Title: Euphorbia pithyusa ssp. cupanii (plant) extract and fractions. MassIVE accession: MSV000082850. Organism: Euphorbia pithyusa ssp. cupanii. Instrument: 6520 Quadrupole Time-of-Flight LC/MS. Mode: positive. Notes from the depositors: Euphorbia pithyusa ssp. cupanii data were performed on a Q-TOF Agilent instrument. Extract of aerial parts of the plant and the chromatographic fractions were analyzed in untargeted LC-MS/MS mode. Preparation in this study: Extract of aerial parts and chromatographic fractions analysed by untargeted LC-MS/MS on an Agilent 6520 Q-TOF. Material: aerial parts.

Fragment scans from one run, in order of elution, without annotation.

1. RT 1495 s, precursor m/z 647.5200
strong (>30%): 335.2300 391.2528
medium (5-30%): 95.0944 121.1094 95.1023 335.2650 391.2716 121.1186 613.9594 335.2799

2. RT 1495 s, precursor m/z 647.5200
strong (>30%): 335.2441 647.5256 391.2687 537.4103
medium (5-30%): 95.0983 313.2954 147.1332 313.3104 95.1049 391.2960

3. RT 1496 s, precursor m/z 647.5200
strong (>30%): 647.5215 335.2411 223.1509 391.2689 85.1152 313.2988 537.4050 519.3932
medium (5-30%): 125.0753 535.4214

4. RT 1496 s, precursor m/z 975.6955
strong (>30%): 431.2560 347.1910 555.3749 501.3232 447.3228 611.3885 446.2677 620.4069 663.4541 680.1456

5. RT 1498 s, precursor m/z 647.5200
strong (>30%): 335.2293
medium (5-30%): 85.1108 519.3703 263.1381 177.1352 391.2616 335.2577 207.1083 369.8253 307.2137

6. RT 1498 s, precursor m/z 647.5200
strong (>30%): 647.5151 95.0988 335.2434 313.3005
medium (5-30%): 135.0587 489.3883 537.4036 391.2673 137.1496 147.1339

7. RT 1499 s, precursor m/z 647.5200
strong (>30%): 647.5161 335.2433
medium (5-30%): 537.4044 391.2692 251.1483 507.3928 251.1614 624.4435 391.2840 335.2757

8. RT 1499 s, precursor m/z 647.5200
strong (>30%): 335.2281 103.0832 543.3701 335.2426 187.1564 107.0924 647.5215
medium (5-30%): 83.0926 369.3080 517.3926

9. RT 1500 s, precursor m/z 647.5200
strong (>30%): 647.5200 335.2435
medium (5-30%): 107.0594 335.9848 85.1157 335.2599 207.1193 391.2707 336.0001 335.2837

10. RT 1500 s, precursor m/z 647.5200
strong (>30%): 335.2315 71.0946 95.0970 391.2539 335.2466 57.0784
medium (5-30%): 57.0415 392.2571 225.1186 519.3711

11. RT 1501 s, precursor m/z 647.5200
strong (>30%): 391.2534 647.5170 313.2818 185.1206 519.3726 97.1106 158.9753 264.1376
medium (5-30%): 321.0987 335.2310

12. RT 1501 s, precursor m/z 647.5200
strong (>30%): 391.2726 647.5198 335.2418 99.0355
medium (5-30%): 241.1668 81.0834 335.2301 99.0439 391.2917 489.3847

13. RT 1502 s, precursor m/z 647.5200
strong (>30%): 335.2301 313.2915 313.2827
medium (5-30%): 520.3776 391.2578 185.1254 335.2505 89.0691 391.2724 313.3019

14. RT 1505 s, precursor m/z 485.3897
strong (>30%): 445.3710 482.6963
medium (5-30%): 133.1511 382.7617 445.4115 482.7372 425.3408 378.9230 394.0190 331.1963

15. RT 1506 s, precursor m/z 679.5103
strong (>30%): 79.0243 481.1281 295.1631 195.0739 267.1317 139.0442 79.0316
medium (5-30%): 545.3856 546.3897 190.0583

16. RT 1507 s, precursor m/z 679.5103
strong (>30%): 198.0610 79.0240 307.1588 181.0912 533.3890 223.1415 337.2090 211.0644 233.1244 563.3970

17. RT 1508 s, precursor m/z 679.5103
strong (>30%): 198.0588 323.1896 251.1361 533.3978 224.1466 107.0223 333.1754 335.2669 223.1422 152.0949

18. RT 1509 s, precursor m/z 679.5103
strong (>30%): 151.0453 139.0461 407.2874 198.0596 477.3671 240.1081
medium (5-30%): 563.3976 444.3687 211.0658 139.0571

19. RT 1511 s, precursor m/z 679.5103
strong (>30%): 211.0679 79.0235 173.9094 533.3851 435.3214 407.2829 563.3966 307.1592 349.2059 448.2497

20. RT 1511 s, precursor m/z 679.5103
strong (>30%): 83.0201 79.0254 198.0589 323.1898 421.2996 313.1714 321.2490 139.0458 211.0711 323.2011

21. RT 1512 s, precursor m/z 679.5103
strong (>30%): 477.3640 81.0787 139.0452 165.0989 223.1429 421.3052 165.0612 279.1657 435.3162 81.0892

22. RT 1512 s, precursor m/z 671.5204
strong (>30%): 583.4272 79.0282 303.1781 555.4322 337.2982 363.2411 583.4536
medium (5-30%): 445.3161 247.1496 431.3058

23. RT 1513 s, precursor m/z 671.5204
strong (>30%): 583.4066 337.2853 431.2887 211.0740
medium (5-30%): 293.1494 470.3837 333.2127 431.3043 375.2227 138.0398

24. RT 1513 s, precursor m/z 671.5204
strong (>30%): 583.4077 335.2330 391.2579 431.2839 79.0249 139.0432
medium (5-30%): 431.3036 129.0641 611.4321 223.1379

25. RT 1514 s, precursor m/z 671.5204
strong (>30%): 583.4059 431.2855 247.1416 335.7666 79.0249 321.1802 555.4125
medium (5-30%): 317.2196 308.1718 431.3026

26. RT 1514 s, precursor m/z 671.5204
strong (>30%): 583.4034 431.2882 247.1414 583.4233 541.3579 319.2301
medium (5-30%): 431.3077 417.2670 95.0573 584.4103

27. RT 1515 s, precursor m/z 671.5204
strong (>30%): 583.3962
medium (5-30%): 79.0240 81.0795 541.3601 583.4412 109.0741 55.0618 303.1644 83.0944 391.2506

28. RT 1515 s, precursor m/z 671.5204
strong (>30%): 583.4032 431.2849 209.1250 303.1682 267.1284 541.3587 418.2781 487.3496 211.0673 335.1973

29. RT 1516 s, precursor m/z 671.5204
strong (>30%): 583.4019 431.2878 211.0698 247.1381 303.1659 85.1105
medium (5-30%): 69.0776 138.0376 531.3722 445.3000

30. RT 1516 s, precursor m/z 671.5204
strong (>30%): 583.4030 541.3534 431.2847 177.0620
medium (5-30%): 93.0783 79.0232 335.1951 361.2039 337.2841 95.0942
